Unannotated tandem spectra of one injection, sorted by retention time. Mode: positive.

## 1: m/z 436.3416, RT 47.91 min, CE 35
strong (>30%): 390.948
weak (<5%): 149.116 279.038 392.049

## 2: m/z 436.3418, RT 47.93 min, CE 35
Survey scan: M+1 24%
strong (>30%): 390.978
weak (<5%): 149.145 392.009

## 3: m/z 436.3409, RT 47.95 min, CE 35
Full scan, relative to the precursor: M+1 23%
strong (>30%): 390.951
medium (5-30%): 391.967
weak (<5%): 149.171 278.959

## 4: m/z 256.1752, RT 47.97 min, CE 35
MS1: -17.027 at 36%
strong (>30%): 239.139
weak (<5%): 214.978

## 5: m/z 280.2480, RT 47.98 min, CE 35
strong (>30%): 204.858
medium (5-30%): 149.107 167.042 201.175 232.976 234.090 235.173 249.161 263.283 265.163

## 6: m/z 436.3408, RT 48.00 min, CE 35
strong (>30%): 390.916
medium (5-30%): 391.987
weak (<5%): 149.148

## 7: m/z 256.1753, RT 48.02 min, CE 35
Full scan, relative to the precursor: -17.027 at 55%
strong (>30%): 239.100
weak (<5%): 214.939

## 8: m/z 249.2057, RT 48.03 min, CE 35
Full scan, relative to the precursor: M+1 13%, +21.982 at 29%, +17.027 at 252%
strong (>30%): 114.987 172.997
medium (5-30%): 117.042 173.951 174.925
weak (<5%): 116.081 230.992

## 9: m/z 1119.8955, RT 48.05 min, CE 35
strong (>30%): 989.949
medium (5-30%): 566.098 665.961 679.206 766.007 777.933 789.874 878.042 879.242 890.083

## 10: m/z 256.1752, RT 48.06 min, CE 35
strong (>30%): 239.122
weak (<5%): 214.961

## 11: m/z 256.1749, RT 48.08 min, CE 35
strong (>30%): 239.095
weak (<5%): 215.081

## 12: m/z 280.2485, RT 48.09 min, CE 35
strong (>30%): 149.020 204.913
medium (5-30%): 167.107 201.153 233.100 234.143 235.149 249.007 262.965 265.123

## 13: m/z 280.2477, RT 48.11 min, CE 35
strong (>30%): 204.802
medium (5-30%): 149.076 167.034 193.090 201.148 233.132 234.041 235.062 248.988 263.251

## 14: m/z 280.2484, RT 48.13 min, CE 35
strong (>30%): 149.115 204.855
medium (5-30%): 201.187 221.122 232.971 234.064 235.002 249.072 263.214 265.138

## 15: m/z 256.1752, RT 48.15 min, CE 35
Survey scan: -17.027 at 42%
strong (>30%): 239.223
weak (<5%): 214.981

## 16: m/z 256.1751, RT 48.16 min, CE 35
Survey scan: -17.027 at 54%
strong (>30%): 239.114
weak (<5%): 214.989

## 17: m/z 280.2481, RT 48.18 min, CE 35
strong (>30%): 204.848
medium (5-30%): 149.073 167.085 201.028 220.975 233.055 234.127 235.129 248.917 263.243

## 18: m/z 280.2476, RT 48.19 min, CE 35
strong (>30%): 149.007 204.843
medium (5-30%): 166.958 201.118 233.056 234.060 235.041 249.153 263.124 265.134

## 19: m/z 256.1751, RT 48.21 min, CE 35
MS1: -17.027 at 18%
strong (>30%): 239.117
weak (<5%): 214.990 240.243

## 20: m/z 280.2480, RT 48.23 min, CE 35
strong (>30%): 149.153 204.848
medium (5-30%): 166.971 201.091 206.005 233.055 234.263 235.140 249.141 263.091

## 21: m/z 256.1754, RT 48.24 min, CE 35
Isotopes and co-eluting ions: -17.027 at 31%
strong (>30%): 239.123
weak (<5%): 214.918 240.294

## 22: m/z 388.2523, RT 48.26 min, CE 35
strong (>30%): 371.158
medium (5-30%): 372.203

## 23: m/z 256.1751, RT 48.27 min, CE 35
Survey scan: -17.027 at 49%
strong (>30%): 239.091
weak (<5%): 214.925

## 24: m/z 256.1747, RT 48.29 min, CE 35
strong (>30%): 239.080
weak (<5%): 214.950

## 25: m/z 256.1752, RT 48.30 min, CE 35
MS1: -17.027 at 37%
strong (>30%): 239.108
weak (<5%): 214.958

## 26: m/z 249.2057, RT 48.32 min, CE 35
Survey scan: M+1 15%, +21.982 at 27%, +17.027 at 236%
strong (>30%): 115.022 173.062
medium (5-30%): 101.034 117.133 174.080 175.047
weak (<5%): 116.044 230.982

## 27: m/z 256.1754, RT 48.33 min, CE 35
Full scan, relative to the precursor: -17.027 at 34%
strong (>30%): 239.089
weak (<5%): 215.040

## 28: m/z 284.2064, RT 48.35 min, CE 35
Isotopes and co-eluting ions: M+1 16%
strong (>30%): 239.137
medium (5-30%): 240.143

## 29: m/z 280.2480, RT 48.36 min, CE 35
strong (>30%): 149.123 204.863
medium (5-30%): 201.060 220.969 233.043 234.091 235.085 249.094 263.086 265.005

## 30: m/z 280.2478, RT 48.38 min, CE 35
strong (>30%): 204.830
medium (5-30%): 149.075 167.045 201.047 205.872 233.096 234.101 235.129 249.134 264.969

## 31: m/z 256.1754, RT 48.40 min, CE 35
strong (>30%): 239.151
weak (<5%): 214.945

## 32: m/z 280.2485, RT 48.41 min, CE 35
strong (>30%): 149.107 204.910
medium (5-30%): 167.139 201.083 206.015 233.095 234.131 235.130 249.139 263.037

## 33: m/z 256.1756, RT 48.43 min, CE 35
strong (>30%): 239.105
weak (<5%): 215.015 240.161

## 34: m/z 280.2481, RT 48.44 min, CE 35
strong (>30%): 149.019 204.839
medium (5-30%): 193.123 201.092 233.023 234.027 235.045 249.196 263.103 265.161

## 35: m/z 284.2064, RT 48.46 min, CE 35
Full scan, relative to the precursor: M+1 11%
strong (>30%): 239.091
medium (5-30%): 240.109

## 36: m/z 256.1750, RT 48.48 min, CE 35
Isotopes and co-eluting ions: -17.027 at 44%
strong (>30%): 239.107
weak (<5%): 214.969

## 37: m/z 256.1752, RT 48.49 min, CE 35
strong (>30%): 239.123
weak (<5%): 214.964

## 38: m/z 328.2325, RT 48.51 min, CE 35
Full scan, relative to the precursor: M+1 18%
strong (>30%): 283.138
medium (5-30%): 284.187

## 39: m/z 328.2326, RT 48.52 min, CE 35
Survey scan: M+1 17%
strong (>30%): 283.165
medium (5-30%): 284.236

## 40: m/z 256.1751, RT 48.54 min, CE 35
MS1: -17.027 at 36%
strong (>30%): 239.109
weak (<5%): 214.995

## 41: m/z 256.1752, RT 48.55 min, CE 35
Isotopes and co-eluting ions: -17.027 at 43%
strong (>30%): 239.087
weak (<5%): 214.905 240.168

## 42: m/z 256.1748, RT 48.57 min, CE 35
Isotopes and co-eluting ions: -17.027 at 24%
strong (>30%): 239.133
weak (<5%): 214.957

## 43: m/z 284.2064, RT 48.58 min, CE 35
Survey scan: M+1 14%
strong (>30%): 239.087
medium (5-30%): 240.110

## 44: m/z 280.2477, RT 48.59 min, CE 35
strong (>30%): 149.123 204.909
medium (5-30%): 192.987 201.197 233.124 234.137 235.094 249.047 263.081 265.057

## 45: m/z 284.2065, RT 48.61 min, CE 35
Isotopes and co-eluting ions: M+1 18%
strong (>30%): 239.116
medium (5-30%): 240.107

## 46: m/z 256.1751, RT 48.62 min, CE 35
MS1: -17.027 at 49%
strong (>30%): 239.153
weak (<5%): 214.936

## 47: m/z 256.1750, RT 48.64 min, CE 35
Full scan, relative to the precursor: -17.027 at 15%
strong (>30%): 239.086
weak (<5%): 214.935

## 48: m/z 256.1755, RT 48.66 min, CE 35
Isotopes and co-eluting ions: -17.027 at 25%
strong (>30%): 239.160
weak (<5%): 214.946

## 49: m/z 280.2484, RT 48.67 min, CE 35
strong (>30%): 149.078 204.890
medium (5-30%): 193.036 201.077 233.065 234.087 235.083 249.014 262.861 265.078

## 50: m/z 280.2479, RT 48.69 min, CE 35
strong (>30%): 149.021 201.064 204.969 235.048
medium (5-30%): 167.109 233.074 234.030 249.129 263.125 265.134

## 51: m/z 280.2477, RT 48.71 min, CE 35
strong (>30%): 148.986 204.791
medium (5-30%): 167.054 201.161 233.067 234.078 235.122 261.159 262.918 265.176

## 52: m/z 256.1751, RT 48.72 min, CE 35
strong (>30%): 239.145
weak (<5%): 214.997 240.266

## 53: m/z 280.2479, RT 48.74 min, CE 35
strong (>30%): 204.902
medium (5-30%): 149.118 201.175 233.118 234.123 235.097 249.190 261.240 263.068 265.068

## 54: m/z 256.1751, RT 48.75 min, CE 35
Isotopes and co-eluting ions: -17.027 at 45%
strong (>30%): 239.101
weak (<5%): 215.011

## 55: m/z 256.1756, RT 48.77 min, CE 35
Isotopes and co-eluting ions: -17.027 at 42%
strong (>30%): 239.046
medium (5-30%): 214.921

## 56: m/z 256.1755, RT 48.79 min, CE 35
strong (>30%): 239.078
weak (<5%): 215.019

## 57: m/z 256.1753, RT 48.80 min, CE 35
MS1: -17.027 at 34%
strong (>30%): 239.112
weak (<5%): 214.951 240.193

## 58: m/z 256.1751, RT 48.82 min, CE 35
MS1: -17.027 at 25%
strong (>30%): 239.083
weak (<5%): 215.113

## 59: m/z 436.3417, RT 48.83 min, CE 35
strong (>30%): 390.967
weak (<5%): 149.115 392.096

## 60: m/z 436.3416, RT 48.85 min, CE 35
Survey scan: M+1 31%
strong (>30%): 390.937
weak (<5%): 149.083 279.045 392.010

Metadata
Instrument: LTQ-FT (Thermo Fisher Scientific)
This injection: blank injection
Study: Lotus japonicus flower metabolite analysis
